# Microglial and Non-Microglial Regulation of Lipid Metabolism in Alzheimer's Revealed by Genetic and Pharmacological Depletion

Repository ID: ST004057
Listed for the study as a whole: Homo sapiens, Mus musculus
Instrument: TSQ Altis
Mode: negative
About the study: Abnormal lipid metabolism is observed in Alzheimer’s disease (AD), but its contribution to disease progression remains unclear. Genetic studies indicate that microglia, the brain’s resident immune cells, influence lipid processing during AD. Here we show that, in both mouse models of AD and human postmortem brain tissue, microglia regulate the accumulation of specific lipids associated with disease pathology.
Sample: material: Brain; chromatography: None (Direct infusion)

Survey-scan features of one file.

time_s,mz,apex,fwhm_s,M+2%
19,831.6,9.2e4,6,-
19,916.5,9.2e4,6,-
19,759.3,8.3e4,18,-
19,968.2,7.5e4,4,-
19,929.7,7.5e4,18,-
19,683.2,7.3e4,7,-
19,617.2,7.3e4,25,-
19,908.1,6.4e4,5,-
19,959.2,6.3e4,24,-
19,787.9,6.2e4,14,-
19,956.6,5.8e4,10,-
19,942.1,5.4e4,13,-
19,984.3,5.2e4,5,-
19,955.3,4.7e4,18,-
19,904.3,4.1e4,5,-
20,771.3,1.0e5,30,-
20,756.5,9.7e4,6,-
20,864.9,9.3e4,6,-
20,741.3,8.9e4,4,-
20,699.5,8.1e4,14,-
20,915.6,7.1e4,8,-
20,665.9,6.5e4,12,-
20,735.1,6.5e4,10,-
20,691.5,6.4e4,11,-
20,621.9,6.3e4,10,-
20,891.4,6.1e4,26,-
20,909.0,6.1e4,9,-
20,928.9,5.9e4,15,-
20,995.9,5.5e4,6,-
20,920.9,4.8e4,13,-
20,972.8,4.6e4,8,-
21,694.0,1.0e5,5,-
21,601.4,9.5e4,50,-
21,873.3,7.4e4,9,-
21,948.8,5.9e4,10,-
21,905.4,5.3e4,20,-
21,990.5,4.7e4,4,-
21,869.9,4.3e4,4,-
22,658.3,1.2e5,22,-
22,740.7,8.1e4,24,-
22,642.1,8.0e4,6,-
22,828.7,7.7e4,9,-
22,883.2,7.6e4,7,-
22,733.0,7.6e4,12,-
22,910.5,7.4e4,8,-
22,646.9,7.1e4,12,-
22,806.0,7.1e4,3,-
22,939.5,7.1e4,20,-
22,867.1,6.9e4,7,-
22,612.8,6.9e4,11,-
22,690.6,6.8e4,14,-
22,663.8,6.7e4,40,-
22,936.8,5.0e4,18,-
22,961.7,4.1e4,15,-
22,675.2,9.3e4,18,-
22,643.9,8.3e4,14,-
22,701.2,8.1e4,7,-
22,674.3,8.1e4,19,-
22,756.9,8.0e4,10,-
22,668.1,7.4e4,18,-
22,609.8,7.4e4,6,-
22,616.8,7.4e4,7,-
22,610.6,7.1e4,18,-
22,761.7,6.0e4,9,-
22,894.2,5.9e4,8,-
22,880.9,5.1e4,8,-
22,926.8,4.5e4,5,-
23,707.8,9.4e4,7,-
23,816.1,8.8e4,5,-
23,907.7,8.4e4,14,-
23,827.1,8.0e4,17,-
23,657.2,7.7e4,14,-
23,918.3,7.6e4,12,-
23,856.1,7.6e4,2,-
23,614.0,7.6e4,20,-
23,623.0,7.3e4,18,-
23,803.0,7.3e4,8,-
23,639.1,6.8e4,16,-
23,717.3,6.8e4,16,-
23,649.9,6.4e4,7,-
23,920.5,6.2e4,16,-
23,877.0,6.0e4,4,-
23,633.7,5.5e4,10,-
23,925.9,4.4e4,5,-
23,635.5,3.9e4,10,-
24,821.7,1.2e5,10,-
24,771.7,9.5e4,6,-
24,661.9,9.0e4,13,-
24,603.9,8.8e4,22,-
24,681.8,7.8e4,6,-
24,827.5,7.7e4,18,-
24,877.6,7.7e4,14,-
24,800.5,7.3e4,6,-
24,626.0,6.6e4,20,-
24,829.9,6.5e4,9,-
24,953.5,6.3e4,9,-
24,958.0,5.5e4,8,-
25,839.7,1.2e5,6,-
25,624.6,8.6e4,19,-
25,606.8,8.5e4,21,-
